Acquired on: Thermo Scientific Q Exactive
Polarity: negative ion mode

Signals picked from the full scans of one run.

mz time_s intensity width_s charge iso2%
244.972 663 2.9e5 11 - -
117.069 663 2.0e5 4 - -
131.091 663 7.1e5 6 - -
102.056 664 2.1e5 31 - -
116.025 664 2.0e5 1 - -
244.979 664 2.6e5 8 - -
116.120 664 2.1e5 3 - -
145.030 664 2.3e5 15 - -
116.023 665 2.0e5 1 - -
184.994 665 7.4e5 4 - -
75.009 665 7.0e5 7 - -
131.044 665 3.2e5 10 - -
116.973 665 3.6e5 6 - -
223.056 665 3.2e5 4 - -
134.895 666 6.8e5 5 - -
106.041 666 5.7e5 2 - -
221.159 666 2.9e5 11 - -
245.223 666 3.4e5 6 - -
248.200 666 1.9e5 7 - -
184.994 667 8.0e5 3 - -
117.038 667 6.0e5 8 - -
220.946 667 2.7e5 5 - -
131.091 667 7.6e5 9 - -
91.031 667 6.2e5 4 - -
116.111 667 5.3e5 2 - -
301.152 667 2.5e5 24 - -
73.029 667 9.2e5 20 - -
87.009 668 6.2e5 6 - -
220.949 668 3.3e5 5 - -
247.949 668 2.7e5 4 - -
185.155 668 9.5e5 3 - -
244.975 668 5.1e5 12 - -
92.006 668 2.3e5 5 - -
86.000 668 9.9e5 4 - -
366.150 669 8.4e5 35 - -
126.905 669 3.9e5 3 - -
221.158 669 3.5e5 3 - -
92.063 669 2.3e5 2 - -
185.157 669 1.0e6 4 - -
245.221 669 5.5e5 4 - -
248.198 669 2.6e5 3 - -
185.174 669 3.7e5 4 - -
242.052 670 2.8e5 43 - -
245.247 671 2.3e5 18 - -
134.895 671 7.8e5 4 - -
75.009 671 6.7e5 4 - -
116.973 671 2.8e5 1 - -
106.041 672 2.5e5 3 - -
100.031 672 7.5e5 11 - -
165.040 672 5.3e5 38 - -
207.058 672 2.7e5 43 - -
86.000 672 9.6e5 8 - -
126.905 672 4.1e5 3 - -
134.895 672 5.9e5 2 - -
128.072 672 3.5e5 24 - -
91.031 673 7.3e5 6 - -
273.053 673 3.5e5 9 - -
187.061 673 2.3e5 10 - -
191.020 673 2.1e5 45 - -
75.009 673 6.8e5 2 - -
250.076 673 5.9e5 46 - -
437.155 674 1.0e6 7 - -
207.081 674 2.0e5 7 - -
145.014 674 6.5e5 27 - -
564.230 674 4.1e5 29 - -
128.072 674 3.3e5 2 - -
253.067 674 2.3e5 8 - -
76.039 674 2.2e5 23 - -
100.031 674 7.7e5 2 - -
245.218 674 6.3e5 6 - -
184.999 674 4.2e5 3 - -
252.074 674 4.1e5 8 - -
244.980 674 2.2e5 3 - -
202.072 675 3.2e5 8 - -
248.195 675 2.8e5 6 - -
185.156 675 1.2e6 7 - -
247.102 675 1.2e6 31 - -
101.024 675 6.1e5 30 - -
87.009 675 5.6e5 2 - -
126.905 675 3.7e5 1 - -
92.062 675 3.0e5 6 - -
267.079 675 8.9e5 41 - -
389.121 675 5.8e5 25 - -
244.948 675 2.5e5 18 - -
459.137 675 2.1e5 7 - -
73.020 676 4.4e5 17 - -
225.055 676 2.1e5 27 - -
174.038 676 2.0e5 37 - -
166.062 676 9.2e5 31 - -
244.975 676 6.7e5 12 - -
145.030 676 2.5e5 32 - -
184.995 676 1.3e6 8 - -
92.006 676 3.0e5 8 - -
117.929 676 2.7e5 46 - -
118.000 676 2.0e5 8 - -
91.031 677 7.7e5 2 - -
151.061 677 9.4e5 2 - -
104.035 677 3.8e5 33 - -
144.067 677 2.1e5 8 - -
74.003 677 1.9e5 8 - -
89.043 677 1.6e6 33 - -
378.141 677 7.2e5 37 - -
304.061 677 1.9e5 7 - -
119.017 677 9.4e5 6 - -
87.009 677 7.1e5 5 - -
128.035 677 5.8e5 12 - -
148.044 677 4.7e5 3 - -
126.905 677 4.4e5 2 - -
244.953 677 2.4e5 13 - -
92.063 678 2.9e5 2 - -
116.112 678 2.6e5 9 - -
116.033 678 2.1e5 5 - -
75.009 678 6.6e5 5 - -
91.031 678 8.0e5 2 - -
116.973 678 3.4e5 10 - -
100.031 679 8.7e5 7 - -
131.044 679 5.1e5 28 - -
222.047 679 1.0e6 36 - -
211.073 679 4.3e5 26 - -
373.164 679 3.5e5 27 - -
393.142 679 3.4e5 36 - -
203.056 679 3.1e5 39 - -
381.150 679 2.7e5 30 - -
117.038 679 9.3e5 24 - -
119.017 679 8.8e5 2 - -
122.045 679 5.7e5 31 - -
231.082 679 4.5e5 30 - -
381.136 679 2.3e5 30 - -
243.091 679 2.3e5 28 - -
75.000 680 6.4e5 17 - -
135.048 680 1.9e5 27 - -
86.000 680 8.7e5 4 - -
101.024 680 5.3e5 2 - -
223.056 680 4.3e5 10 - -
143.024 680 9.2e5 44 - -
239.077 680 6.0e5 29 - -
148.044 680 4.6e5 8 - -
363.099 680 2.7e5 6 - -
90.019 681 1.6e6 34 - -
187.080 681 1.6e6 32 - -
184.981 681 4.6e5 7 - -
289.050 681 2.5e5 42 - -
189.077 681 2.3e5 8 - -
119.017 681 9.7e5 9 - -
87.009 681 6.0e5 2 - -
148.052 681 5.2e5 30 - -
74.044 681 1.9e5 8 - -
118.082 681 1.9e5 8 - -
565.229 682 1.2e6 33 - -
179.056 682 1.1e6 30 - -
126.905 682 3.8e5 5 - -
215.033 682 3.5e5 34 - -
106.041 682 2.0e5 2 - -
184.994 682 7.2e5 4 - -
244.971 682 3.9e5 5 - -
245.245 682 2.5e5 20 - -
220.945 682 2.2e5 5 - -
91.031 682 7.8e5 6 - -
116.973 682 3.3e5 2 - -
92.063 682 3.0e5 6 - -
118.023 682 6.8e5 8 - -
453.163 683 3.7e5 27 - -
316.171 683 2.3e5 29 - -
183.070 683 8.2e5 29 - -
431.181 683 7.0e5 24 - -
87.027 683 2.8e5 30 - -
233.103 683 2.2e5 8 - -
369.153 683 2.1e5 26 - -
373.126 683 1.9e5 28 - -
221.159 683 4.1e5 9 - -
75.009 684 7.1e5 1 - -
365.139 684 2.3e5 25 - -
86.000 684 9.2e5 2 - -
87.009 684 5.8e5 1 - -
212.835 684 3.9e5 37 - -
377.147 684 3.6e5 32 - -
205.051 684 2.8e5 38 - -
126.905 685 3.8e5 5 - -
103.022 685 2.3e5 26 - -
75.009 685 7.2e5 2 - -
91.031 685 6.9e5 2 - -
99.009 685 4.5e5 15 - -
392.150 685 2.0e5 13 - -
184.997 686 1.3e6 6 - -
193.035 686 8.1e5 29 - -
156.027 686 4.5e5 41 - -
303.103 686 2.1e5 13 - -
247.948 686 2.9e5 5 - -
92.007 686 2.9e5 6 - -
131.035 686 5.0e5 3 - -
245.242 686 1.9e5 14 - -
249.069 687 2.0e5 41 - -
158.939 687 3.3e5 33 - -
106.041 687 6.0e5 1 - -
119.024 687 1.9e5 13 - -
185.155 687 1.1e6 3 - -
75.000 687 5.2e5 8 - -
221.157 687 3.4e5 4 - -
92.062 687 2.5e5 3 - -
117.059 687 2.5e5 3 - -
